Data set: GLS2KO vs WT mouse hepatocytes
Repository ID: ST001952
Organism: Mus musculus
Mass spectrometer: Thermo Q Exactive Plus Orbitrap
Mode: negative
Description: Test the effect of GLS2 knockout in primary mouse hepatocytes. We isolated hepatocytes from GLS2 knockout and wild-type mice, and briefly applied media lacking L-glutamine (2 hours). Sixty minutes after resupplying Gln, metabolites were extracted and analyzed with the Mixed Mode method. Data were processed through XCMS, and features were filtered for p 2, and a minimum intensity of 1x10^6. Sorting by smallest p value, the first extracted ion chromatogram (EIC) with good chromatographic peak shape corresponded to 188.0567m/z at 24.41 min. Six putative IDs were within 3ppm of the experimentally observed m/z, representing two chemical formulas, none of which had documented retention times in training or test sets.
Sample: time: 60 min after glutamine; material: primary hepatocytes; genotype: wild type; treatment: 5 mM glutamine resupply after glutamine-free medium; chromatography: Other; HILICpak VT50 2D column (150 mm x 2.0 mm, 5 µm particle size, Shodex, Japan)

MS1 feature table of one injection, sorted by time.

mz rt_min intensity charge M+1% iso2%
126.759 0.10 2.8e5 - - -
380.715 0.21 1.1e6 - - -
126.759 0.30 4.4e5 - - -
127.051 0.42 4.1e5 - - -
127.051 0.53 3.8e5 - - -
126.759 0.74 3.7e5 - - -
248.844 0.74 2.9e5 - - -
327.908 0.76 3.5e5 - - -
127.051 1.14 5.6e5 - - -
371.934 1.37 6.4e6 - - -
174.078 1.37 8.6e5 1 7 -
126.759 1.41 8.9e5 - - -
127.051 1.42 8.0e5 - - -
126.905 1.47 1.2e8 - - -
100.946 1.47 3.4e6 1 0 1
174.078 1.47 7.2e5 - - -
126.759 1.51 1.0e6 - - -
127.051 1.51 8.7e5 - - -
540.332 1.52 7.2e5 1 22 -
127.052 1.52 3.3e5 - - -
102.056 1.52 2.9e5 - - -
172.098 1.54 9.3e5 1 7 -
160.062 1.54 3.5e5 1 6 -
182.989 1.54 3.0e5 - - -
128.960 1.58 8.4e6 1 2 8
280.909 1.58 1.3e6 1 4 12
364.871 1.58 6.9e5 1 4 19
432.859 1.58 5.1e5 - - -
296.883 1.58 4.3e5 - - -
516.820 1.58 3.0e5 - - -
264.935 1.60 2.7e6 1 4 7
348.897 1.60 1.2e6 1 4 12
196.948 1.60 9.3e5 1 3 7
416.885 1.60 7.6e5 1 5 10
500.846 1.60 4.1e5 1 6 18
568.835 1.60 2.8e5 1 9 20
332.923 1.61 2.2e6 1 5 6
484.872 1.61 7.1e5 1 7 10
552.859 1.61 4.7e5 1 9 11
112.863 1.61 3.2e5 - - -
